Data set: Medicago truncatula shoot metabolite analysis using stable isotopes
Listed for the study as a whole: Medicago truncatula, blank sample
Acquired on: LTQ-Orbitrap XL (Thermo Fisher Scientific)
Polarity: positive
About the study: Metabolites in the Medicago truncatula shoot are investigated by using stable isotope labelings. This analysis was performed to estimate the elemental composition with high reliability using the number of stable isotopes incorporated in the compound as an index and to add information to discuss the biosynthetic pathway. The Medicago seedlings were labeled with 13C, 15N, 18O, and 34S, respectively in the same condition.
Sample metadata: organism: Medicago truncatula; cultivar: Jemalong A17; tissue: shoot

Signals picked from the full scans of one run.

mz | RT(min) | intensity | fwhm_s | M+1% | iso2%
222.198 | 20.26 | 5.6e5 | 8 | - | -
419.288 | 20.26 | 5.5e5 | 8 | - | -
217.181 | 20.26 | 5.2e5 | 8 | - | -
427.253 | 20.26 | 3.5e5 | 8 | - | -
238.201 | 20.26 | 3.2e5 | 10 | - | -
418.285 | 20.26 | 2.9e5 | 8 | - | -
426.250 | 20.26 | 2.8e5 | 8 | - | -
216.177 | 20.26 | 2.8e5 | 8 | - | -
428.257 | 20.26 | 2.7e5 | 8 | - | -
450.329 | 20.26 | 2.5e5 | 8 | - | -
449.326 | 20.26 | 2.3e5 | 8 | - | -
239.205 | 20.26 | 2.3e5 | 8 | - | -
451.333 | 20.26 | 2.2e5 | 8 | - | -
237.198 | 20.26 | 2.1e5 | 8 | - | -
411.261 | 20.26 | 2.1e5 | 8 | - | -
417.281 | 20.26 | 2.0e5 | 10 | - | -
425.247 | 20.26 | 2.0e5 | 8 | - | -
405.271 | 20.26 | 2.0e5 | 8 | - | -
412.264 | 20.26 | 1.9e5 | 10 | - | -
242.124 | 20.26 | 1.9e5 | 8 | - | -
242.626 | 20.26 | 1.9e5 | 8 | - | -
406.275 | 20.26 | 1.8e5 | 8 | - | -
215.174 | 20.26 | 1.8e5 | 8 | - | -
236.195 | 20.26 | 1.7e5 | 8 | - | -
210.157 | 20.26 | 1.7e5 | 8 | - | -
429.260 | 20.26 | 1.6e5 | 8 | - | -
410.258 | 20.26 | 1.6e5 | 8 | - | -
404.268 | 20.26 | 1.6e5 | 8 | - | -
424.244 | 20.26 | 1.6e5 | 8 | - | -
448.323 | 20.26 | 1.5e5 | 8 | - | -
416.278 | 20.26 | 1.5e5 | 10 | - | -
214.171 | 20.26 | 1.5e5 | 8 | - | -
415.275 | 20.26 | 1.4e5 | 8 | - | -
243.128 | 20.26 | 1.4e5 | 8 | - | -
213.167 | 20.26 | 1.4e5 | 8 | - | -
681.278 | 20.26 | 1.3e5 | 6 | - | -
212.164 | 20.26 | 1.3e5 | 8 | - | -
414.271 | 20.26 | 1.2e5 | 8 | - | -
227.165 | 20.26 | 1.2e5 | 8 | - | -
413.268 | 20.26 | 1.2e5 | 10 | - | -
243.629 | 20.26 | 1.2e5 | 8 | - | -
452.336 | 20.26 | 1.2e5 | 8 | - | -
345.145 | 20.29 | 1.6e5 | 8 | 35 | 17
470.283 | 20.29 | 1.4e5 | 14 | - | -
471.286 | 20.29 | 1.2e5 | 14 | - | -
348.188 | 20.33 | 6.1e5 | 11 | - | -
347.184 | 20.33 | 6.0e5 | 11 | - | -
346.181 | 20.33 | 4.7e5 | 8 | - | -
349.191 | 20.33 | 3.8e5 | 11 | 19 | 16
345.178 | 20.33 | 2.4e5 | 11 | - | -
352.140 | 20.33 | 2.2e5 | 11 | - | -
353.143 | 20.33 | 2.2e5 | 11 | - | -
351.136 | 20.33 | 1.5e5 | 11 | - | -
160.170 | 20.33 | 1.4e5 | 8 | - | -
469.280 | 20.33 | 1.3e5 | 14 | - | -
205.069 | 20.33 | 1.3e5 | 11 | - | -
354.146 | 20.33 | 1.3e5 | 11 | - | -
399.242 | 20.36 | 5.1e5 | 9 | - | -
236.186 | 20.36 | 4.7e5 | 9 | - | -
393.222 | 20.36 | 4.5e5 | 9 | - | -
235.183 | 20.36 | 4.3e5 | 9 | - | -
398.239 | 20.36 | 3.9e5 | 9 | - | -
237.189 | 20.36 | 3.8e5 | 9 | - | -
392.219 | 20.36 | 3.3e5 | 9 | - | -
397.236 | 20.36 | 3.2e5 | 9 | - | -
234.179 | 20.36 | 3.1e5 | 9 | - | -
396.232 | 20.36 | 2.9e5 | 9 | - | -
395.229 | 20.36 | 2.8e5 | 9 | - | -
394.226 | 20.36 | 2.5e5 | 9 | - | -
425.238 | 20.36 | 2.5e5 | 9 | - | -
424.234 | 20.36 | 2.3e5 | 9 | - | -
426.241 | 20.36 | 2.3e5 | 9 | 44 | -
391.216 | 20.36 | 2.1e5 | 9 | - | -
225.149 | 20.36 | 2.1e5 | 9 | - | -
423.231 | 20.36 | 2.1e5 | 9 | - | -
233.176 | 20.36 | 1.9e5 | 9 | - | -
218.175 | 20.36 | 1.8e5 | 9 | - | -
448.314 | 20.36 | 1.6e5 | 9 | - | -
238.193 | 20.36 | 1.5e5 | 9 | - | -
449.317 | 20.36 | 1.4e5 | 9 | 46 | -
232.172 | 20.36 | 1.4e5 | 9 | - | -
422.228 | 20.36 | 1.4e5 | 9 | - | -
447.310 | 20.36 | 1.3e5 | 9 | - | -
217.172 | 20.36 | 1.3e5 | 9 | - | -
219.179 | 20.36 | 1.2e5 | 9 | - | -
331.151 | 20.44 | 3.7e5 | 9 | - | -
348.148 | 20.51 | 2.0e5 | 8 | - | -
374.258 | 20.55 | 5.3e5 | 10 | - | -
227.128 | 20.55 | 2.3e5 | 10 | 13 | -
107.070 | 20.55 | 2.1e5 | 10 | - | -
432.281 | 20.55 | 1.9e5 | 8 | - | -
424.218 | 20.55 | 1.8e5 | 10 | 20 | -
275.144 | 20.55 | 1.4e5 | 10 | - | -
352.185 | 20.58 | 4.6e5 | 10 | - | -
347.230 | 20.58 | 4.4e5 | 10 | - | -
163.133 | 20.58 | 2.4e5 | 12 | 9 | -
351.182 | 20.58 | 2.0e5 | 10 | - | -
373.254 | 20.58 | 1.9e5 | 10 | - | -
331.206 | 20.58 | 1.8e5 | 10 | - | -
346.226 | 20.58 | 1.8e5 | 10 | - | -
289.071 | 20.61 | 3.1e5 | 10 | 19 | -
365.135 | 20.61 | 1.4e5 | 8 | - | -
347.184 | 20.68 | 2.4e5 | 13 | - | -
346.181 | 20.68 | 2.0e5 | 13 | - | -
348.188 | 20.68 | 2.0e5 | 13 | - | -
345.178 | 20.68 | 1.5e5 | 13 | - | -
629.204 | 20.72 | 2.2e5 | 9 | - | -
630.208 | 20.72 | 2.2e5 | 9 | - | -
620.174 | 20.72 | 1.9e5 | 9 | - | -
618.168 | 20.72 | 1.9e5 | 9 | - | -
628.201 | 20.72 | 1.9e5 | 9 | - | -
631.211 | 20.72 | 1.8e5 | 9 | - | -
619.171 | 20.72 | 1.7e5 | 9 | - | -
621.178 | 20.72 | 1.6e5 | 9 | - | -
627.198 | 20.72 | 1.5e5 | 9 | - | -
525.297 | 20.72 | 1.5e5 | 16 | - | -
617.164 | 20.72 | 1.4e5 | 9 | - | -
622.181 | 20.72 | 1.4e5 | 9 | - | -
632.215 | 20.72 | 1.2e5 | 9 | - | -
616.161 | 20.72 | 1.2e5 | 9 | - | -
209.118 | 20.76 | 4.7e5 | 9 | - | -
411.163 | 20.76 | 3.1e5 | 9 | - | -
526.300 | 20.76 | 1.8e5 | 9 | - | -
527.304 | 20.76 | 1.6e5 | 9 | - | -
528.307 | 20.76 | 1.3e5 | 9 | - | -
524.294 | 20.76 | 1.3e5 | 11 | - | -
382.212 | 20.80 | 1.7e5 | 9 | - | -
343.161 | 20.80 | 1.7e5 | 9 | - | -
383.215 | 20.80 | 1.5e5 | 9 | 39 | -
348.178 | 20.80 | 1.5e5 | 9 | 34 | -
378.198 | 20.80 | 1.4e5 | 9 | - | -
347.174 | 20.80 | 1.4e5 | 9 | - | -
346.171 | 20.80 | 1.4e5 | 9 | - | -
344.164 | 20.80 | 1.4e5 | 9 | - | -
342.158 | 20.80 | 1.3e5 | 9 | - | -
381.208 | 20.80 | 1.2e5 | 9 | - | -
379.202 | 20.80 | 1.2e5 | 9 | - | -
348.148 | 20.84 | 4.9e5 | 9 | 15 | -
402.215 | 20.91 | 5.7e5 | 9 | - | -
401.212 | 20.91 | 5.0e5 | 9 | - | -
403.219 | 20.91 | 4.8e5 | 9 | - | -
400.209 | 20.91 | 3.4e5 | 9 | - | -
404.222 | 20.91 | 2.4e5 | 9 | - | -
399.205 | 20.91 | 2.1e5 | 9 | - | -
129.128 | 20.91 | 1.9e5 | 14 | 12 | -
424.197 | 20.91 | 1.4e5 | 9 | - | -
423.194 | 20.91 | 1.3e5 | 9 | - | -
398.202 | 20.91 | 1.2e5 | 9 | - | -
425.201 | 20.91 | 1.2e5 | 9 | - | -
330.231 | 20.95 | 2.6e5 | 11 | - | -
332.238 | 20.99 | 5.7e5 | 11 | 7 | -
304.207 | 20.99 | 5.3e5 | 11 | - | -
331.235 | 20.99 | 5.0e5 | 11 | - | -
303.203 | 20.99 | 4.6e5 | 11 | - | -
309.162 | 20.99 | 4.0e5 | 11 | - | -
308.159 | 20.99 | 3.9e5 | 11 | - | -
285.173 | 20.99 | 3.2e5 | 9 | - | -
147.138 | 20.99 | 2.6e5 | 14 | 9 | -
396.160 | 20.99 | 2.4e5 | 9 | - | -
302.200 | 20.99 | 2.3e5 | 9 | - | -
393.150 | 20.99 | 2.2e5 | 9 | - | -
397.164 | 20.99 | 2.1e5 | 9 | - | -
395.157 | 20.99 | 2.0e5 | 9 | - | -
394.154 | 20.99 | 2.0e5 | 9 | - | -
307.155 | 20.99 | 1.9e5 | 9 | - | -
398.167 | 20.99 | 1.8e5 | 9 | - | -
392.147 | 20.99 | 1.3e5 | 9 | - | -
314.208 | 20.99 | 1.2e5 | 14 | - | -
183.581 | 20.99 | 1.2e5 | 11 | - | -
359.192 | 21.10 | 4.1e5 | 8 | - | -
360.195 | 21.10 | 3.9e5 | 8 | - | -
361.199 | 21.10 | 3.5e5 | 8 | - | -
358.189 | 21.10 | 3.4e5 | 8 | - | -
363.156 | 21.10 | 3.0e5 | 8 | - | -
357.185 | 21.10 | 2.9e5 | 8 | - | -
356.182 | 21.10 | 2.2e5 | 8 | - | -
355.179 | 21.10 | 2.2e5 | 8 | - | -
362.202 | 21.10 | 2.1e5 | 8 | 40 | -
354.175 | 21.10 | 2.1e5 | 8 | - | -
348.155 | 21.10 | 2.0e5 | 8 | - | -
353.172 | 21.10 | 1.9e5 | 8 | - | -
352.169 | 21.10 | 1.8e5 | 8 | - | -
385.138 | 21.10 | 1.8e5 | 8 | 31 | -
351.165 | 21.10 | 1.8e5 | 8 | - | -
350.162 | 21.10 | 1.7e5 | 8 | - | -
349.159 | 21.10 | 1.7e5 | 8 | - | -
408.214 | 21.10 | 1.7e5 | 8 | 37 | -
476.308 | 21.10 | 1.5e5 | 8 | - | -
364.159 | 21.10 | 1.4e5 | 8 | - | -
530.214 | 21.13 | 2.1e5 | 8 | 39 | -
421.221 | 21.17 | 6.4e5 | 11 | - | -
423.228 | 21.17 | 5.1e5 | 11 | - | -
420.218 | 21.17 | 4.2e5 | 11 | - | -
387.187 | 21.17 | 3.9e5 | 11 | - | -
386.184 | 21.17 | 3.5e5 | 11 | - | -
331.125 | 21.17 | 2.9e5 | 11 | - | -
388.191 | 21.17 | 2.9e5 | 11 | - | -
427.180 | 21.17 | 2.8e5 | 9 | - | -
414.198 | 21.17 | 2.4e5 | 9 | 38 | -
330.121 | 21.17 | 2.3e5 | 11 | - | -
